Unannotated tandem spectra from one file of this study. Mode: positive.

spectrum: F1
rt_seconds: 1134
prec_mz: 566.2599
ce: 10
mz_values: [565.365, 566.259]
intensity_values: [1, 100]

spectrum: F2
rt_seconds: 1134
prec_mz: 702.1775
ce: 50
mz_values: [56.049, 60.044, 70.065, 74.060, 84.044, 84.080, 86.096, 99.055, 101.071, 102.055, 120.080, 127.050, 129.102, 136.075, 141.066, 176.107, 221.128, 232.140]
intensity_values: [13, 17, 43, 17, 32, 82, 40, 13, 17, 24, 100, 13, 61, 35, 13, 16, 57, 44]

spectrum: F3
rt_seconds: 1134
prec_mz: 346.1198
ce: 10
mz_values: [328.205, 329.207, 346.120]
intensity_values: [9, 2, 100]

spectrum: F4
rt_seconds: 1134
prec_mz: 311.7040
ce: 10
mz_values: [59.049, 89.060, 103.075, 133.086, 147.102, 155.099, 177.112, 199.125, 221.138, 270.064, 270.101, 270.917, 271.096, 288.928, 293.211, 303.191, 303.692, 311.704]
intensity_values: [43, 37, 81, 49, 32, 13, 33, 31, 30, 43, 46, 27, 28, 46, 14, 100, 21, 47]

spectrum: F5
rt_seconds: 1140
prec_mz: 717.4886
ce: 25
mz_values: [70.065, 717.488]
intensity_values: [1, 100]

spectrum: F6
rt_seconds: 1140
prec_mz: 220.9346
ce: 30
mz_values: [55.934, 56.965, 57.070, 84.960, 89.059, 90.977, 97.991, 114.971, 116.002, 132.982, 134.012, 137.987, 152.023, 156.969, 157.017, 174.985, 175.028, 198.001]
intensity_values: [18, 43, 9, 27, 9, 76, 28, 100, 56, 16, 92, 9, 14, 15, 15, 70, 33, 42]

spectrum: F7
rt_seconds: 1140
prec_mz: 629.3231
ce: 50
mz_values: [70.064, 71.067, 86.095, 110.070, 112.086, 115.086, 120.080, 127.085, 155.080, 185.091, 213.086, 235.107, 263.138]
intensity_values: [100, 4, 18, 28, 4, 5, 5, 8, 8, 4, 8, 6, 7]

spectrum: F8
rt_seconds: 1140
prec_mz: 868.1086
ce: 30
mz_values: [70.063, 72.079, 86.094, 102.053, 143.116, 171.111, 175.117, 181.095, 199.106, 229.116, 255.143, 272.170, 273.173, 280.164, 371.239, 427.217, 527.329, 655.387]
intensity_values: [90, 29, 100, 10, 15, 31, 20, 40, 28, 8, 11, 90, 9, 19, 52, 25, 31, 11]

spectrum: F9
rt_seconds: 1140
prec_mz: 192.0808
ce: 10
mz_values: [191.074, 192.081]
intensity_values: [5, 100]

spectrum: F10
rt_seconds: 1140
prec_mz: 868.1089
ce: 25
mz_values: [70.065, 72.080, 86.096, 143.117, 171.112, 175.118, 181.097, 199.107, 272.171, 273.175, 280.165, 360.103, 371.240, 372.243, 427.218, 527.329, 597.845, 655.388]
intensity_values: [46, 17, 71, 11, 20, 13, 30, 18, 100, 10, 14, 8, 60, 9, 23, 21, 8, 7]

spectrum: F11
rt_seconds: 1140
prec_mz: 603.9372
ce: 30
mz_values: [86.097, 87.056, 120.081, 166.087, 173.129, 174.132, 201.124]
intensity_values: [20, 6, 11, 10, 100, 7, 24]

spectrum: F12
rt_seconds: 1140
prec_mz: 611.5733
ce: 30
mz_values: [70.065, 72.080, 84.044, 86.096, 101.071, 110.071, 120.080, 130.065, 159.091, 199.180, 200.184, 213.098, 227.175, 256.144, 263.139, 284.139, 326.182, 412.198]
intensity_values: [55, 45, 33, 100, 28, 37, 47, 29, 21, 88, 9, 60, 25, 10, 10, 17, 6, 7]

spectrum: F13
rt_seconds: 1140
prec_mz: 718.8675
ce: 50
mz_values: [84.044, 84.080, 86.096, 101.070, 102.054, 120.080, 129.102, 130.085, 143.117, 147.112, 171.112, 173.128, 231.097, 231.112, 234.144, 241.081, 259.092, 291.166]
intensity_values: [38, 15, 100, 9, 33, 11, 17, 10, 60, 11, 11, 8, 10, 7, 8, 15, 9, 10]

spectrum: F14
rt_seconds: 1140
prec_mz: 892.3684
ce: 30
mz_values: [86.097, 120.081, 169.061, 187.072, 235.108, 238.083, 244.093, 256.093, 274.103, 279.171, 284.088, 295.104, 302.098, 313.114, 341.109, 359.120, 424.146, 442.157]
intensity_values: [11, 81, 11, 100, 11, 39, 27, 22, 17, 21, 14, 88, 13, 41, 19, 27, 24, 19]

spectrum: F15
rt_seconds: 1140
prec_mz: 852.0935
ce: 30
mz_values: [72.081, 101.071, 110.072, 129.102, 130.065, 156.077, 269.140, 270.122, 287.150, 297.135, 298.119, 315.145, 369.156, 386.183, 426.177, 539.260, 569.231, 570.234]
intensity_values: [40, 27, 70, 21, 29, 97, 24, 76, 87, 33, 30, 45, 28, 24, 46, 21, 100, 25]

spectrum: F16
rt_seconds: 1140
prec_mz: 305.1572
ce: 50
mz_values: [55.933, 56.964, 67.053, 81.069, 84.959, 91.053, 93.069, 102.969, 111.868, 120.980, 163.885, 180.887, 181.895, 182.838, 191.880, 198.898, 226.893, 305.157]
intensity_values: [9, 35, 7, 8, 100, 9, 9, 23, 9, 10, 20, 9, 17, 9, 7, 7, 8, 94]

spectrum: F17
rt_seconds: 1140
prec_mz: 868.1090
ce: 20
mz_values: [70.065, 72.081, 86.096, 143.117, 171.113, 181.097, 199.107, 272.172, 273.175, 280.165, 371.240, 372.243, 427.218, 470.308, 527.329, 597.845, 598.347, 655.388]
intensity_values: [16, 7, 44, 5, 9, 11, 8, 100, 9, 7, 64, 11, 18, 4, 20, 11, 8, 5]

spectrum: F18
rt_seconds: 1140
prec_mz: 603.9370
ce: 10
mz_values: [166.086, 173.129, 201.124, 597.934, 598.267, 603.937]
intensity_values: [2, 3, 4, 1, 1, 100]

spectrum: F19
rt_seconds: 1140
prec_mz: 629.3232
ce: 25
mz_values: [70.063, 86.094, 110.069, 127.084, 155.079, 213.085, 263.137, 264.141, 464.213, 488.229, 488.563, 488.897, 539.587, 539.922, 540.256, 540.590, 577.274, 577.776]
intensity_values: [100, 48, 11, 8, 19, 7, 50, 7, 7, 44, 40, 19, 64, 54, 29, 9, 13, 8]

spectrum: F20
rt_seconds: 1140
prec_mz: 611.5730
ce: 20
mz_values: [70.065, 72.080, 84.044, 86.096, 101.071, 120.080, 130.065, 159.091, 199.180, 200.184, 213.098, 227.175, 344.674, 345.176, 394.209, 440.225, 541.273, 552.962]
intensity_values: [36, 81, 34, 51, 41, 61, 43, 21, 100, 11, 33, 54, 34, 13, 9, 10, 18, 12]

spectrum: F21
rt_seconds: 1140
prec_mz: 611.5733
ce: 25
mz_values: [70.065, 72.080, 84.044, 86.096, 101.071, 110.071, 120.080, 130.065, 159.091, 199.180, 200.184, 213.098, 227.175, 263.139, 284.139, 344.674, 440.225, 541.273]
intensity_values: [47, 56, 32, 75, 34, 22, 52, 32, 21, 100, 10, 52, 38, 11, 14, 13, 7, 10]

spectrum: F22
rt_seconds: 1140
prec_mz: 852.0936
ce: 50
mz_values: [70.066, 72.081, 83.061, 84.045, 84.081, 86.097, 101.071, 110.072, 129.103, 130.066, 156.077, 159.092, 225.103, 253.095, 269.140, 270.124, 297.135, 298.119]
intensity_values: [82, 62, 19, 42, 47, 49, 21, 100, 47, 53, 66, 34, 24, 18, 41, 60, 17, 20]

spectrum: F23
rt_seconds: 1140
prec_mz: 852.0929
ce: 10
mz_values: [569.231, 845.768, 852.093]
intensity_values: [1, 1, 100]

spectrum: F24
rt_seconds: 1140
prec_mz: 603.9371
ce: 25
mz_values: [86.097, 120.081, 166.087, 173.129, 174.132, 201.124, 272.161, 277.118]
intensity_values: [11, 9, 12, 100, 8, 32, 4, 4]

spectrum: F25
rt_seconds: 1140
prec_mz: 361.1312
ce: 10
mz_values: [296.921, 314.932, 320.898, 337.923, 338.909, 361.131]
intensity_values: [1, 1, 1, 1, 1, 100]

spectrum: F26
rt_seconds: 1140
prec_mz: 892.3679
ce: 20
mz_values: [120.081, 187.072, 244.093, 279.170, 295.104, 302.098, 313.114, 320.124, 359.120, 424.146, 433.208, 442.157, 446.152, 499.178, 506.188, 596.194, 614.205, 761.272]
intensity_values: [19, 46, 19, 32, 24, 17, 32, 16, 42, 23, 12, 100, 12, 23, 14, 42, 80, 12]

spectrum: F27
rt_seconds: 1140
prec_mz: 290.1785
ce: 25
mz_values: [76.022, 77.006, 81.070, 94.032, 95.086, 166.867, 207.982, 243.914, 245.076]
intensity_values: [10, 100, 4, 98, 6, 7, 9, 5, 4]

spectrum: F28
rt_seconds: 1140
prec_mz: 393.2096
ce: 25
mz_values: [64.976, 80.947, 82.944, 90.976, 149.022, 303.017, 321.028, 322.253, 328.996, 329.890, 330.001, 347.007, 347.901, 348.011, 349.085, 351.964, 375.050, 393.209]
intensity_values: [1, 2, 1, 1, 1, 1, 1, 3, 5, 2, 1, 9, 6, 1, 4, 1, 2, 100]

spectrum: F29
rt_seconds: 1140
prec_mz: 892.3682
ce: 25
mz_values: [120.081, 187.072, 238.083, 244.093, 256.093, 274.104, 279.171, 295.104, 302.098, 313.114, 341.109, 359.120, 424.146, 442.157, 446.152, 499.178, 596.195, 614.205]
intensity_values: [59, 100, 16, 32, 22, 19, 37, 69, 21, 57, 22, 52, 34, 69, 16, 15, 29, 22]

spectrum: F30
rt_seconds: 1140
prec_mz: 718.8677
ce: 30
mz_values: [84.043, 86.095, 102.054, 143.117, 147.112, 171.112, 231.097, 234.144, 241.081, 243.133, 259.092, 291.166, 300.154, 370.124, 388.134, 404.249, 491.282, 638.351]
intensity_values: [9, 42, 24, 100, 7, 49, 6, 9, 21, 6, 21, 27, 11, 8, 7, 13, 15, 9]

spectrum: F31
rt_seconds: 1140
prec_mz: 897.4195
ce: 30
mz_values: [72.081, 84.045, 86.097, 101.071, 102.055, 110.072, 120.081, 166.087, 173.129, 201.087, 201.124, 259.093, 272.161, 277.119, 314.172, 401.203, 446.154, 636.304]
intensity_values: [16, 10, 23, 12, 12, 10, 17, 33, 98, 38, 100, 11, 51, 30, 10, 29, 16, 15]

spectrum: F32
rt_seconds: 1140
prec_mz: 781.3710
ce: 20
mz_values: [72.081, 86.097, 117.103, 200.139, 211.108, 228.134, 229.138]
intensity_values: [60, 4, 29, 7, 29, 100, 9]

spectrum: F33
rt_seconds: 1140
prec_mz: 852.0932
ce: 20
mz_values: [110.072, 156.077, 270.120, 287.150, 297.134, 298.118, 315.145, 386.182, 426.177, 569.231, 570.235, 765.351, 846.089, 846.420, 846.753, 847.086, 847.419, 852.093]
intensity_values: [8, 23, 22, 19, 5, 5, 20, 10, 5, 29, 8, 8, 20, 53, 54, 31, 13, 100]

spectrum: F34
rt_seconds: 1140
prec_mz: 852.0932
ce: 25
mz_values: [72.081, 101.071, 110.072, 156.077, 270.121, 287.150, 297.135, 298.119, 315.145, 386.182, 426.177, 539.260, 569.231, 570.234, 765.352, 846.420, 846.754, 852.093]
intensity_values: [24, 21, 45, 90, 66, 86, 25, 25, 65, 37, 35, 24, 100, 24, 26, 36, 33, 19]

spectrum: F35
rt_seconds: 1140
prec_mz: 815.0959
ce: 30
mz_values: [70.065, 84.080, 86.096, 101.070, 110.071, 120.080, 125.071, 129.102, 184.073, 199.180, 200.183, 213.098, 227.175, 243.109, 256.144, 284.139, 326.182, 412.198]
intensity_values: [18, 5, 100, 6, 43, 13, 6, 11, 11, 66, 6, 55, 13, 4, 12, 13, 5, 10]

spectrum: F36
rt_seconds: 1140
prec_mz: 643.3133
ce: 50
mz_values: [70.065, 72.081, 83.061, 84.045, 84.081, 86.097, 101.071, 110.072, 129.102, 130.065, 132.081, 143.118, 156.077, 159.092, 225.102, 240.135, 269.140, 270.124]
intensity_values: [45, 100, 17, 52, 73, 85, 21, 79, 98, 49, 21, 18, 32, 26, 16, 23, 36, 44]

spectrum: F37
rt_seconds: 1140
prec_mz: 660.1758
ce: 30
mz_values: [70.065, 72.080, 84.044, 86.096, 101.071, 110.071, 154.097, 155.081, 172.108, 183.076, 213.087, 263.139, 264.142, 283.140, 310.139, 311.134, 421.700]
intensity_values: [100, 27, 13, 9, 13, 71, 4, 24, 8, 14, 7, 81, 12, 6, 10, 5, 5]

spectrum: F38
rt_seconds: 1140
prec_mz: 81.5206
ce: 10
mz_values: [54.034, 56.965, 70.013, 79.018]
intensity_values: [6, 100, 5, 75]

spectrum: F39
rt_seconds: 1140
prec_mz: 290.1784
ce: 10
mz_values: [77.006, 94.032, 243.914, 249.008, 267.018, 272.168, 290.178]
intensity_values: [11, 90, 5, 11, 5, 5, 100]

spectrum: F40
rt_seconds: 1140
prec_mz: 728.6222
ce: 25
mz_values: [86.097, 172.072, 273.119, 384.151, 524.262, 561.957, 562.291, 604.972, 685.859, 686.107, 686.357, 720.114, 724.119, 724.369, 724.618, 724.868, 725.117, 728.623]
intensity_values: [14, 9, 5, 4, 7, 10, 4, 5, 5, 7, 7, 5, 15, 20, 22, 13, 7, 100]

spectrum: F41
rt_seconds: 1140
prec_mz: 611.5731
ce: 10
mz_values: [72.080, 120.081, 227.175, 344.674, 345.176, 394.207, 394.711, 541.274, 552.961, 553.296, 553.628, 585.983, 586.318, 586.652, 607.320, 607.571, 607.820, 611.573]
intensity_values: [32, 20, 18, 60, 20, 35, 16, 19, 43, 35, 15, 38, 25, 19, 26, 18, 14, 100]

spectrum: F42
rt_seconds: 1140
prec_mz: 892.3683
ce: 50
mz_values: [60.045, 70.065, 84.045, 86.097, 88.040, 99.056, 102.055, 120.081, 127.050, 130.050, 141.066, 159.077, 169.061, 170.045, 187.072, 238.082, 267.109, 295.104]
intensity_values: [20, 20, 29, 13, 14, 15, 22, 100, 19, 13, 19, 18, 61, 16, 26, 95, 20, 13]

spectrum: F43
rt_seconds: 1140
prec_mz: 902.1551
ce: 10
mz_values: [901.142, 901.297, 901.482, 901.639, 901.951, 902.154, 902.489]
intensity_values: [1, 1, 1, 3, 1, 78, 100]

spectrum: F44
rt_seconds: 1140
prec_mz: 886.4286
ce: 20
mz_values: [72.080, 101.070, 120.080, 166.086, 173.128, 201.123, 229.118, 241.081, 259.092, 272.160, 277.118, 278.121, 295.128, 358.160, 401.203, 406.160, 424.171, 625.312]
intensity_values: [21, 8, 12, 80, 16, 24, 17, 13, 46, 15, 100, 11, 44, 21, 18, 30, 37, 13]

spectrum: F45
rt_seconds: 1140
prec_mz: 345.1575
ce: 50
mz_values: [56.964, 81.069, 84.959, 89.059, 90.062, 133.085, 176.938, 180.930, 226.893]
intensity_values: [11, 4, 15, 100, 7, 6, 6, 6, 5]

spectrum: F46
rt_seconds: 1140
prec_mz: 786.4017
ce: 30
mz_values: [70.065, 71.068, 72.081, 86.096, 110.071, 155.081, 184.073, 263.139, 264.142, 310.140, 419.204, 421.701, 422.202, 464.214, 527.740]
intensity_values: [100, 4, 18, 10, 54, 5, 34, 97, 13, 11, 5, 5, 4, 5, 4]

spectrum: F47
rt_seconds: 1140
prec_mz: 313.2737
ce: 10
mz_values: [230.890, 248.900, 272.034, 295.227, 313.274]
intensity_values: [1, 2, 1, 1, 100]

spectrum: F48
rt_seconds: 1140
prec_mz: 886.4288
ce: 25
mz_values: [72.080, 86.096, 101.070, 102.054, 120.080, 166.086, 173.128, 201.087, 201.123, 229.118, 241.081, 259.092, 272.160, 277.118, 295.129, 358.160, 401.203, 406.161]
intensity_values: [43, 15, 19, 15, 24, 100, 43, 16, 49, 24, 22, 44, 23, 99, 20, 14, 21, 16]

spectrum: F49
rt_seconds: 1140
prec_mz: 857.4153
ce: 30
mz_values: [70.066, 84.045, 86.097, 101.071, 110.072, 129.103, 130.066, 156.077, 239.114, 269.140, 270.123, 287.150, 297.135, 298.119, 315.146, 369.155, 426.177, 569.231]
intensity_values: [24, 26, 57, 33, 90, 35, 39, 71, 24, 48, 81, 100, 51, 36, 39, 41, 55, 32]

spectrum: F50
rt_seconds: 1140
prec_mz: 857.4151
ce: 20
mz_values: [86.097, 110.071, 156.077, 233.165, 270.122, 287.150, 297.134, 298.119, 315.145, 344.182, 386.182, 569.230, 851.411, 851.743, 852.075, 852.409, 852.743, 857.414]
intensity_values: [15, 9, 11, 9, 18, 37, 9, 9, 35, 9, 17, 10, 35, 98, 96, 61, 22, 100]

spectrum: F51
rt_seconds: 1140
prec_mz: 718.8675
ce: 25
mz_values: [86.096, 102.055, 143.118, 147.113, 171.113, 234.145, 241.082, 243.134, 259.093, 291.166, 300.155, 370.124, 388.135, 404.250, 411.188, 429.199, 491.282, 638.353]
intensity_values: [24, 15, 100, 7, 60, 10, 14, 7, 26, 32, 18, 10, 8, 14, 5, 8, 13, 6]

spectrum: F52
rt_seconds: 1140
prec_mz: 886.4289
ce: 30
mz_values: [72.080, 84.044, 86.096, 101.071, 102.055, 120.080, 166.086, 173.128, 201.087, 201.123, 229.118, 231.098, 231.113, 241.082, 259.092, 272.160, 277.118, 401.203]
intensity_values: [56, 31, 26, 27, 23, 42, 100, 88, 26, 76, 22, 17, 25, 24, 28, 29, 76, 16]

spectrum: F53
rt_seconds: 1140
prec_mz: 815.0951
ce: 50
mz_values: [70.065, 84.044, 84.080, 86.096, 101.071, 110.071, 120.080, 125.071, 129.102, 130.065, 159.091, 184.073, 199.180, 200.139, 213.098, 240.134, 256.144, 284.139]
intensity_values: [34, 11, 25, 100, 10, 57, 33, 12, 26, 6, 15, 8, 12, 7, 21, 7, 12, 9]

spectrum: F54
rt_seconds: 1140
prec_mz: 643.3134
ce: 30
mz_values: [70.065, 72.081, 84.045, 86.097, 101.071, 110.072, 129.102, 130.065, 156.077, 240.134, 269.140, 270.124, 287.150, 297.135, 298.119, 369.155, 426.176, 569.231]
intensity_values: [33, 78, 24, 65, 34, 61, 100, 50, 45, 35, 23, 69, 45, 23, 50, 38, 39, 28]

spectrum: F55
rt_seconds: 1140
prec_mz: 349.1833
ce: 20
mz_values: [349.183]
intensity_values: [100]

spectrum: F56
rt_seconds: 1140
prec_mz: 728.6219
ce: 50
mz_values: [70.065, 74.060, 84.045, 84.081, 86.097, 101.071, 102.055, 110.072, 112.087, 127.050, 129.102, 143.118, 155.045, 172.072, 175.119, 195.088, 240.135, 252.109]
intensity_values: [39, 13, 55, 54, 100, 35, 24, 100, 13, 33, 48, 14, 16, 20, 36, 14, 16, 22]

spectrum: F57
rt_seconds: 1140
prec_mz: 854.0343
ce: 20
mz_values: [70.062, 135.000, 263.137, 264.140, 421.699, 527.739, 528.241, 577.273, 577.775, 578.276, 578.779, 801.809, 845.234, 850.634, 850.831, 851.033, 851.231, 854.035]
intensity_values: [9, 4, 54, 8, 6, 17, 8, 63, 44, 19, 6, 3, 3, 5, 8, 6, 6, 100]

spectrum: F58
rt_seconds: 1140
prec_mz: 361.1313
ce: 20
mz_values: [80.947, 90.975, 149.070, 168.101, 188.068, 214.051, 296.921, 296.959, 298.154, 314.932, 319.194, 320.899, 320.980, 337.204, 337.924, 338.909, 355.935, 361.131]
intensity_values: [6, 3, 3, 8, 3, 9, 7, 10, 7, 7, 5, 5, 4, 4, 6, 4, 4, 100]

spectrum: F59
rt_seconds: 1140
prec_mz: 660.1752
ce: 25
mz_values: [70.065, 72.081, 84.044, 101.071, 110.071, 155.081, 172.108, 183.076, 200.103, 263.139, 264.142, 283.140, 310.139, 311.135, 577.275, 657.340, 657.508, 657.673]
intensity_values: [66, 21, 11, 18, 47, 27, 10, 16, 7, 100, 14, 14, 8, 16, 9, 12, 15, 10]

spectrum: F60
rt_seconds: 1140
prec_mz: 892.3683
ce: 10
mz_values: [279.171, 442.157, 451.219, 499.178, 580.261, 596.194, 614.205, 615.209, 637.283, 733.278, 761.273, 762.276, 874.357, 892.367]
intensity_values: [9, 19, 18, 10, 8, 10, 69, 7, 17, 7, 100, 15, 19, 52]

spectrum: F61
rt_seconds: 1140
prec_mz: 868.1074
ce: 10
mz_values: [272.168, 273.172, 371.237, 372.241, 527.326, 597.844, 598.346, 704.817, 705.321, 811.740, 868.108]
intensity_values: [100, 10, 89, 15, 14, 12, 6, 6, 5, 4, 62]

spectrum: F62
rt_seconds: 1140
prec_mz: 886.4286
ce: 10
mz_values: [166.086, 259.092, 277.118, 295.128, 296.132, 401.203, 406.160, 424.171, 425.174, 514.287, 523.240, 651.298, 739.368, 739.868, 803.888, 804.390, 804.890, 886.428]
intensity_values: [4, 3, 13, 24, 2, 2, 5, 32, 5, 2, 6, 2, 4, 2, 13, 8, 2, 100]

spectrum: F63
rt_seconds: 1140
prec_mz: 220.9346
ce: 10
mz_values: [89.059, 90.976, 133.086, 134.012, 137.987, 139.018, 157.028, 175.027, 178.977, 198.001, 198.044, 220.934]
intensity_values: [5, 100, 7, 5, 23, 12, 28, 9, 4, 40, 6, 13]

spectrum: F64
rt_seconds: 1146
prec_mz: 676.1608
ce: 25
mz_values: [69.069, 74.060, 76.039, 86.096, 87.099, 88.039, 110.023, 120.080, 136.075, 137.079, 145.060, 156.029, 173.055, 191.066, 221.128, 222.132, 229.118, 249.123]
intensity_values: [5, 5, 11, 87, 5, 12, 5, 9, 86, 7, 5, 13, 17, 46, 100, 13, 6, 25]

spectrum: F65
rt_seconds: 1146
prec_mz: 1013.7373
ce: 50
mz_values: [70.063, 84.042, 84.078, 84.081, 86.094, 91.052, 101.069, 120.078, 120.081, 129.100, 136.074, 158.095, 176.105, 177.101, 187.070, 221.127, 223.107, 249.122]
intensity_values: [15, 11, 37, 9, 38, 9, 14, 56, 15, 38, 41, 17, 22, 13, 12, 100, 10, 10]

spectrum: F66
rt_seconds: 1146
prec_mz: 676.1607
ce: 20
mz_values: [69.070, 76.039, 86.096, 87.100, 88.039, 120.080, 136.075, 137.079, 156.029, 173.055, 191.066, 192.070, 221.128, 222.132, 229.118, 249.123, 250.126, 306.144]
intensity_values: [5, 14, 100, 5, 12, 4, 82, 7, 12, 22, 70, 4, 93, 12, 9, 35, 5, 4]

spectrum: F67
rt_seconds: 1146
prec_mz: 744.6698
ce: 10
mz_values: [189.087, 217.082, 218.086, 288.119, 417.162, 744.669]
intensity_values: [11, 53, 3, 9, 4, 100]

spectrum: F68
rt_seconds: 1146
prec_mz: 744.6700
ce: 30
mz_values: [60.045, 86.097, 102.055, 110.072, 120.081, 126.055, 154.050, 171.077, 173.092, 189.087, 201.087, 201.124, 217.082, 218.086, 274.103, 288.119, 316.114, 328.162]
intensity_values: [13, 23, 12, 12, 9, 18, 22, 22, 14, 95, 18, 9, 100, 8, 7, 21, 14, 8]

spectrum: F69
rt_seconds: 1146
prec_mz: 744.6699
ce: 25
mz_values: [60.045, 86.097, 102.055, 126.055, 154.050, 171.077, 173.092, 189.087, 190.091, 201.087, 217.082, 218.086, 288.119, 316.114]
intensity_values: [8, 7, 5, 8, 12, 16, 9, 80, 6, 16, 100, 8, 23, 8]

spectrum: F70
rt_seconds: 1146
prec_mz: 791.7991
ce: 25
mz_values: [70.065, 72.081, 86.096, 110.071, 263.139, 264.142, 421.701, 527.740, 528.242, 577.275, 577.776]
intensity_values: [41, 14, 6, 28, 100, 14, 8, 7, 4, 9, 5]

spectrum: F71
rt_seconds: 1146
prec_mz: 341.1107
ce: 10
mz_values: [258.944, 276.954, 279.110, 294.965, 323.100, 324.103, 329.115, 341.111]
intensity_values: [1, 5, 1, 2, 18, 2, 1, 100]

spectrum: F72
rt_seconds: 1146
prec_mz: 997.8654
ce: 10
mz_values: [991.191, 995.862, 997.865]
intensity_values: [7, 14, 100]

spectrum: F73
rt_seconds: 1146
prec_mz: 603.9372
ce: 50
mz_values: [60.045, 72.081, 84.045, 86.097, 87.055, 101.071, 102.055, 110.072, 120.081, 128.107, 166.086, 173.092, 173.129, 174.132, 201.087, 201.124]
intensity_values: [15, 11, 20, 85, 19, 7, 14, 27, 27, 12, 7, 7, 100, 7, 5, 13]

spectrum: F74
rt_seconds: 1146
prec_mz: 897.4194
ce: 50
mz_values: [60.045, 70.065, 72.081, 84.045, 86.097, 87.056, 101.071, 102.055, 110.072, 120.081, 128.107, 166.087, 173.092, 173.129, 174.132, 201.087, 201.124, 272.161]
intensity_values: [6, 8, 11, 27, 54, 10, 7, 13, 28, 18, 7, 8, 7, 100, 6, 8, 42, 6]

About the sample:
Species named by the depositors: Homo sapiens
Data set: Recurrent unidentified spectra of human plasma (consensus spectra)
